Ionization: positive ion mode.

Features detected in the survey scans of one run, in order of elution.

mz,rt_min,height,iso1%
542.449,14.44,4.7e1,-
477.433,14.44,4.2e1,-
554.563,14.44,3.8e1,-
494.466,14.44,7.1e1,-
443.338,14.44,4.6e1,-
529.440,14.44,4.3e1,-
428.428,14.44,4.3e1,-
394.352,14.44,4.1e1,-
485.387,14.44,4.1e1,-
440.357,14.45,6.2e1,-
566.566,14.45,5.4e1,-
512.410,14.45,4.6e1,-
576.553,14.46,5.9e1,-
580.574,14.46,4.9e1,-
540.444,14.46,4.4e1,-
514.449,14.46,3.9e1,-
438.399,14.47,1.4e2,-
498.405,14.47,7.2e1,-
524.521,14.47,5.6e1,-
335.284,14.47,4.5e1,-
165.994,14.47,4.4e1,-
454.444,14.48,8.7e1,-
145.962,14.48,4.2e1,-
482.408,14.49,1.1e2,-
462.416,14.49,7.8e1,-
410.366,14.49,7.7e1,-
534.505,14.49,6.8e1,-
564.542,14.49,6.7e1,-
366.321,14.49,4.6e1,-
452.417,14.49,1.6e2,-
507.477,14.49,4.0e1,-
616.587,14.49,4.0e1,-
506.473,14.50,6.8e1,-
479.446,14.50,4.8e1,-
508.485,14.51,6.9e1,-
421.352,14.51,5.0e1,-
396.350,14.51,4.8e1,-
519.477,14.51,4.2e1,-
597.472,14.51,3.9e1,-
590.561,14.52,5.4e1,-
455.443,14.52,4.7e1,-
380.339,14.52,4.5e1,-
492.455,14.53,1.1e2,-
141.989,14.53,7.7e1,-
144.989,14.53,4.2e1,-
622.635,14.53,3.9e1,-
496.480,14.54,5.6e1,-
503.441,14.54,5.0e1,-
554.563,14.54,4.0e1,-
544.487,14.54,3.9e1,-
526.441,14.55,1.1e2,-
571.474,14.55,7.0e1,-
606.603,14.55,5.6e1,-
448.398,14.55,5.4e1,-
521.482,14.55,4.5e1,-
790.588,14.55,4.2e1,-
602.563,14.55,4.1e1,-
510.496,14.55,5.8e1,-
636.635,14.55,4.1e1,-
475.411,14.55,3.9e1,-
495.481,14.55,3.8e1,-
518.469,14.56,7.2e1,-
498.413,14.56,6.7e1,-
510.506,14.56,5.2e1,-
396.343,14.56,5.2e1,-
421.356,14.56,4.9e1,-
622.623,14.56,4.5e1,-
565.557,14.56,4.3e1,-
490.437,14.57,9.9e1,-
528.426,14.57,8.9e1,-
527.439,14.57,5.6e1,-
366.326,14.57,5.5e1,-
584.484,14.57,5.4e1,-
284.922,14.57,4.7e1,-
441.426,14.57,4.5e1,-
500.429,14.57,4.2e1,-
486.406,14.57,4.1e1,-
379.314,14.58,4.2e1,-
530.463,14.59,5.2e1,-
474.407,14.59,4.8e1,-
553.547,14.59,3.8e1,-
489.421,14.60,4.0e1,-
495.471,14.60,5.0e1,-
659.519,14.60,4.7e1,-
498.509,14.60,4.2e1,-
475.404,14.60,4.1e1,-
551.533,14.60,3.8e1,-
632.616,14.61,5.8e1,-
638.312,14.62,6.4e1,-
141.965,14.62,4.9e1,-
463.404,14.62,4.6e1,-
552.542,14.63,7.5e1,-
558.495,14.63,5.1e1,-
165.994,14.63,3.9e1,-
465.423,14.64,7.9e1,-
556.459,14.64,6.5e1,-
540.556,14.64,5.1e1,-
455.449,14.64,4.6e1,-
533.482,14.64,4.3e1,-
637.307,14.65,1.3e2,-
440.429,14.65,8.6e1,-
594.591,14.65,7.4e1,-
578.570,14.65,6.6e1,-
394.351,14.65,5.7e1,-
535.501,14.65,4.9e1,-
596.608,14.65,4.0e1,-
488.424,14.66,7.2e1,-
477.426,14.66,6.8e1,-
566.567,14.66,6.6e1,-
580.572,14.66,6.5e1,-
507.469,14.66,6.0e1,-
284.917,14.66,5.7e1,-
648.638,14.66,5.4e1,-
527.446,14.66,5.0e1,-
518.477,14.66,6.7e1,-
646.634,14.66,5.8e1,-
519.467,14.66,4.9e1,-
596.618,14.66,4.0e1,-
508.486,14.67,8.5e1,-
498.401,14.67,6.9e1,-
650.655,14.67,4.8e1,-
454.435,14.68,1.4e2,-
536.513,14.68,8.3e1,-
482.398,14.68,7.5e1,-
491.440,14.68,5.9e1,-
634.618,14.68,5.3e1,-
514.444,14.68,5.1e1,-
435.366,14.68,4.7e1,-
475.403,14.68,4.1e1,-
572.472,14.69,1.1e2,-
256.271,14.69,9.7e1,28
481.457,14.69,7.8e1,-
516.454,14.69,7.2e1,-
616.455,14.69,5.3e1,-
654.337,14.69,4.3e1,-
517.455,14.69,4.2e1,-
513.424,14.69,3.8e1,-
474.411,14.70,6.2e1,-
617.439,14.70,5.4e1,-
511.496,14.70,3.9e1,-
500.422,14.71,5.8e1,-
394.345,14.71,3.8e1,-
590.564,14.71,6.9e1,-
335.280,14.71,5.4e1,-
552.550,14.72,8.3e1,-
493.461,14.72,7.9e1,-
521.491,14.72,5.7e1,-
509.485,14.72,5.0e1,-
421.360,14.72,4.6e1,-
635.626,14.72,3.9e1,-
538.526,14.73,8.8e1,52
608.614,14.73,7.0e1,-
607.607,14.73,3.8e1,-
482.474,14.74,1.1e2,-
522.503,14.74,9.2e1,-
436.392,14.74,7.4e1,-
746.574,14.74,5.8e1,-
487.388,14.74,5.5e1,-
485.397,14.74,4.4e1,-
543.454,14.74,4.2e1,-
515.439,14.74,3.8e1,-
467.447,14.75,8.1e1,-
141.990,14.75,6.4e1,-
702.529,14.75,5.9e1,-
703.542,14.75,4.3e1,-
575.536,14.75,4.1e1,-
588.552,14.76,6.5e1,-
523.505,14.76,5.6e1,-
660.651,14.76,4.1e1,-
567.570,14.76,4.1e1,-
440.359,14.77,7.7e1,-
648.629,14.77,5.2e1,-
537.511,14.77,4.6e1,-
475.409,14.77,4.6e1,-
606.597,14.77,7.6e1,-
544.486,14.77,6.6e1,-
391.292,14.77,3.9e1,-
394.351,14.77,3.9e1,-
443.349,14.77,3.8e1,-
570.466,14.78,1.2e2,-
509.475,14.78,6.6e1,-
451.396,14.78,4.8e1,-
614.506,14.79,1.2e2,-
507.476,14.79,8.6e1,-
479.441,14.79,8.3e1,-
588.543,14.79,7.8e1,-
488.429,14.79,7.6e1,-
470.473,14.79,7.0e1,-
421.353,14.79,5.3e1,-
499.407,14.79,5.0e1,-
463.409,14.79,5.0e1,-
514.436,14.79,4.8e1,-
460.387,14.79,4.7e1,-
241.891,14.79,4.7e1,-
630.600,14.79,4.6e1,-
658.631,14.79,3.9e1,-
424.378,14.80,8.9e1,-
594.600,14.80,8.4e1,-
604.579,14.80,8.0e1,-
491.449,14.80,6.4e1,-
397.351,14.80,4.1e1,-
614.496,14.81,1.1e2,57
481.462,14.81,8.7e1,-
560.522,14.81,7.5e1,-
519.467,14.81,6.9e1,-
512.525,14.81,5.0e1,-
589.546,14.81,4.9e1,-
664.666,14.81,4.2e1,-
448.396,14.82,6.8e1,-
451.411,14.82,5.8e1,-
473.387,14.82,3.8e1,-
640.574,14.82,3.8e1,-
620.610,14.82,7.4e1,-
608.604,14.82,7.1e1,-
632.609,14.82,6.8e1,-
489.418,14.82,5.4e1,-
366.327,14.82,5.3e1,-
543.465,14.82,5.1e1,-
650.659,14.82,4.2e1,-
412.389,14.82,3.9e1,-
590.559,14.83,1.0e2,45
540.448,14.83,7.5e1,-
622.625,14.83,7.4e1,48
527.447,14.83,5.4e1,-
428.426,14.83,4.4e1,-
141.965,14.84,6.6e1,-
503.438,14.84,5.3e1,-
547.506,14.84,5.1e1,-
605.577,14.84,5.0e1,-
624.651,14.84,4.2e1,41
510.502,14.85,1.1e2,-
440.425,14.85,1.1e2,-
503.430,14.85,6.4e1,-
487.395,14.85,6.0e1,-
577.547,14.85,5.5e1,-
593.582,14.85,5.5e1,-
411.365,14.85,4.5e1,-
530.479,14.86,8.4e1,-
521.487,14.86,7.6e1,-
436.396,14.86,6.9e1,-
434.372,14.86,6.9e1,-
459.358,14.86,4.6e1,-
569.484,14.86,4.3e1,-
595.605,14.86,4.1e1,-
245.889,14.86,3.9e1,-
528.427,14.87,1.3e2,-
644.610,14.87,5.8e1,-
616.438,14.87,4.7e1,-
585.502,14.87,4.7e1,-
609.617,14.87,3.9e1,-
572.474,14.88,1.2e2,-
479.439,14.88,9.4e1,-
462.407,14.88,8.4e1,-
568.579,14.88,7.8e1,-
702.539,14.88,7.5e1,-
602.559,14.88,7.9e1,-
636.641,14.88,7.2e1,-
477.430,14.88,6.2e1,-
603.562,14.88,5.4e1,-
158.973,14.88,4.1e1,-
524.510,14.89,1.1e2,-
552.553,14.89,9.7e1,-
186.986,14.89,9.6e1,-
467.441,14.89,9.0e1,-
453.425,14.89,7.9e1,-
439.406,14.89,6.2e1,-
582.601,14.89,6.2e1,-
630.591,14.89,6.0e1,-
474.415,14.89,5.9e1,-
640.584,14.89,4.8e1,-
658.634,14.89,4.1e1,-
562.533,14.90,1.1e2,-
513.419,14.90,4.9e1,-
446.370,14.90,4.2e1,-
535.507,14.91,7.8e1,-
610.617,14.91,6.5e1,-
589.552,14.91,5.9e1,-
445.336,14.91,5.4e1,-
515.437,14.91,4.9e1,-
433.351,14.91,3.8e1,-
761.487,14.92,1.2e2,-
632.615,14.92,8.6e1,-
648.639,14.92,6.4e1,-
598.508,14.92,6.3e1,-
515.445,14.92,5.6e1,-
414.407,14.92,4.5e1,-
660.636,14.92,4.4e1,-
454.438,14.93,1.8e2,-
608.613,14.93,8.9e1,-
676.660,14.93,4.5e1,-
619.596,14.93,4.4e1,-
599.442,14.93,1.4e2,-
614.492,14.93,1.2e2,-
590.560,14.93,1.1e2,-
606.596,14.93,9.9e1,52
778.517,14.93,9.4e1,-
540.553,14.93,8.0e1,-
428.430,14.93,6.0e1,-
621.618,14.93,4.7e1,-
783.462,14.93,4.1e1,-
410.360,14.94,1.1e2,-
581.430,14.94,1.0e2,-
491.437,14.94,8.9e1,-
537.510,14.94,7.5e1,-
561.521,14.94,5.7e1,-
474.410,14.94,5.6e1,-
486.404,14.94,5.3e1,-
659.508,14.94,5.0e1,-
434.374,14.94,4.8e1,-
438.406,14.95,1.1e2,-
584.517,14.95,1.0e2,-
618.586,14.95,9.6e1,-
519.477,14.95,8.2e1,-
426.411,14.95,7.7e1,-
408.367,14.95,6.9e1,-
646.629,14.95,6.5e1,-
541.451,14.95,4.8e1,-
412.392,14.95,4.5e1,-
460.398,14.95,4.5e1,-
599.430,14.96,1.2e2,-
479.445,14.96,1.1e2,-
634.618,14.96,8.2e1,-
596.611,14.96,8.0e1,-
638.653,14.96,4.6e1,-
778.507,14.97,1.0e2,-
556.466,14.97,1.0e2,-
423.358,14.97,6.6e1,-
366.326,14.97,5.8e1,-
567.572,14.97,5.5e1,-
633.618,14.97,4.7e1,-
608.269,14.97,4.7e1,-
664.676,14.97,4.5e1,-
441.429,14.97,4.3e1,-
791.583,14.97,3.9e1,-
424.377,14.98,1.1e2,-
544.489,14.98,9.9e1,-
609.273,14.98,9.5e1,-
660.645,14.98,6.6e1,-
451.402,14.98,6.5e1,-
489.416,14.98,6.2e1,-
411.370,14.98,6.1e1,-
425.384,14.98,5.9e1,-
575.535,14.98,5.8e1,-
581.584,14.98,5.5e1,-
684.629,14.98,4.5e1,-
649.637,14.98,4.4e1,-
637.640,14.98,4.2e1,-
540.545,14.99,8.8e1,-
630.597,14.99,7.2e1,-
624.637,14.99,5.9e1,-
676.668,14.99,5.2e1,-
555.573,14.99,4.1e1,-
484.391,14.99,1.5e2,44
658.510,14.99,1.1e2,-
568.577,14.99,8.5e1,-
540.453,14.99,7.3e1,-
612.548,14.99,6.2e1,-
668.609,14.99,4.5e1,-
529.440,15.00,9.1e1,-
442.443,15.00,8.6e1,-
746.555,15.00,6.5e1,-
445.332,15.00,6.2e1,-
437.388,15.00,5.6e1,-
684.607,15.00,4.5e1,-
620.606,15.01,1.2e2,-
505.461,15.01,9.6e1,-
603.572,15.01,6.1e1,-
635.639,15.01,5.0e1,-
610.272,15.01,4.1e1,-
622.620,15.02,1.2e2,-
537.515,15.02,8.8e1,-
512.421,15.02,8.0e1,-
514.444,15.02,7.8e1,-
593.583,15.02,6.2e1,-
515.430,15.02,5.8e1,-
635.260,15.02,4.8e1,-
433.362,15.02,4.6e1,-
678.686,15.02,4.4e1,-
434.381,15.02,4.4e1,-
526.436,15.03,1.3e2,-
574.526,15.03,1.1e2,-
484.488,15.03,9.8e1,-
465.425,15.03,8.8e1,-
531.468,15.03,8.4e1,-
445.338,15.03,7.8e1,-
549.524,15.03,7.5e1,-
577.551,15.03,7.4e1,-
610.629,15.03,6.9e1,-
648.638,15.03,6.9e1,-
636.253,15.03,6.3e1,-
435.370,15.03,6.1e1,-
631.606,15.03,4.1e1,-
528.429,15.04,1.6e2,-
1240.513,15.04,1.1e2,-
491.444,15.04,8.9e1,-
503.438,15.04,7.9e1,-
409.362,15.04,4.7e1,-
457.461,15.04,4.5e1,-
518.475,15.04,1.7e2,-
452.422,15.04,1.7e2,-
